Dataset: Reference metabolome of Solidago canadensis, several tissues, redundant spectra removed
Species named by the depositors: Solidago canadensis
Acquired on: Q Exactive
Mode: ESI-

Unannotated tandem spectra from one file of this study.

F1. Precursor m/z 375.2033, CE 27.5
375.2029 17
316.1864 11
315.1819 85
161.0451 24
113.0238 11
101.0234 25
85.0287 12
73.0283 11
71.0128 26
60.0161 12
59.0126 999

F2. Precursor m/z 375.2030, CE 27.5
333.1923 44
233.0952 10
113.0235 17
101.0234 43
85.0284 25
83.0127 11
78.9580 11
73.0283 19
71.0128 46
60.0159 16
59.0126 999

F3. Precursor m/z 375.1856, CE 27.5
375.1854 113
360.1557 184
359.1542 999
357.1381 19
309.1017 20
292.0925 129
291.0916 951
289.0761 19
277.0762 26
217.0722 12
209.0122 27
161.0635 32
159.0842 98
92.9999 17
74.9896 20
59.0126 16

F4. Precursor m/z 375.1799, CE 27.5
375.1791 158
318.0964 63
294.1802 67
293.1768 539
237.1097 80
236.1058 969
235.1348 28
222.1583 87
221.1548 999
220.1470 408
217.0032 115
207.1384 24
205.1234 30
192.1154 86
177.0914 38
174.9926 33
71.0127 123
59.0127 237

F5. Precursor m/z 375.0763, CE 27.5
375.0762 811
295.1193 168
251.1290 180
207.1380 23
189.1283 281
171.1171 24
165.0912 22
149.0966 36
139.0756 21
137.0600 18
121.0652 19
113.0600 71
111.0443 56
96.9591 999
95.0493 54
85.0285 34
79.9563 20
59.0126 66

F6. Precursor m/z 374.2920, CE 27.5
314.2706 14
217.0032 24
191.0565 10
173.0454 11
162.0277 10
161.0238 34
135.0447 27
60.0161 10
59.0126 999

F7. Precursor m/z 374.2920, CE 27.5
314.2713 14
217.0029 36
191.0564 10
179.0354 12
173.0455 15
162.0273 16
161.0240 63
135.0446 27
133.0289 26
93.0337 13
61.9872 38
60.0161 16
59.0127 999

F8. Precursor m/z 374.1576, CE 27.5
244.0651 53
243.0625 869
200.0562 218
153.0298 30
152.0346 101
140.0348 85
131.0900 39
130.0866 999
124.0401 16
122.0238 45
111.0192 210
110.0239 634
108.0447 14
94.0290 12
82.0288 134
71.0127 16
66.0338 75
59.0125 56

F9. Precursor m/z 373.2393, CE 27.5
373.2391 999
329.2501 6
302.2214 16
301.2180 148
275.2385 14
273.2234 8
124.0523 10
123.0808 6
121.0650 5
109.0650 52
97.0649 7
95.0493 6
71.0127 240
70.0608 11
69.0334 59
59.0126 24

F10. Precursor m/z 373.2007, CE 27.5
314.1829 103
313.1795 999
295.1705 11
292.2017 71
291.1975 665
273.1871 13
245.1914 71
211.1339 13
207.1004 38
197.1181 33
185.1182 123
125.0966 72
123.0809 19
121.1016 171
99.0442 18
97.0650 23
59.0127 235
57.0335 17

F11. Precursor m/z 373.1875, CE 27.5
331.1775 22
179.0563 11
161.0451 33
149.0451 12
143.0343 16
131.0341 16
119.0342 28
113.0236 69
101.0235 152
95.0130 12
89.0234 67
85.0284 33
83.0129 46
73.0284 154
72.9920 12
71.0127 177
60.0161 14
59.0126 999

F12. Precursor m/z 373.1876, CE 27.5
373.1896 20
332.1800 14
331.1768 127
313.1662 18
161.0451 75
119.0340 14
113.0235 61
101.0235 116
99.0078 17
95.0129 11
89.0234 40
85.0284 65
83.0128 20
73.0284 55
71.0127 145
60.0160 11
59.0126 999
55.0178 11
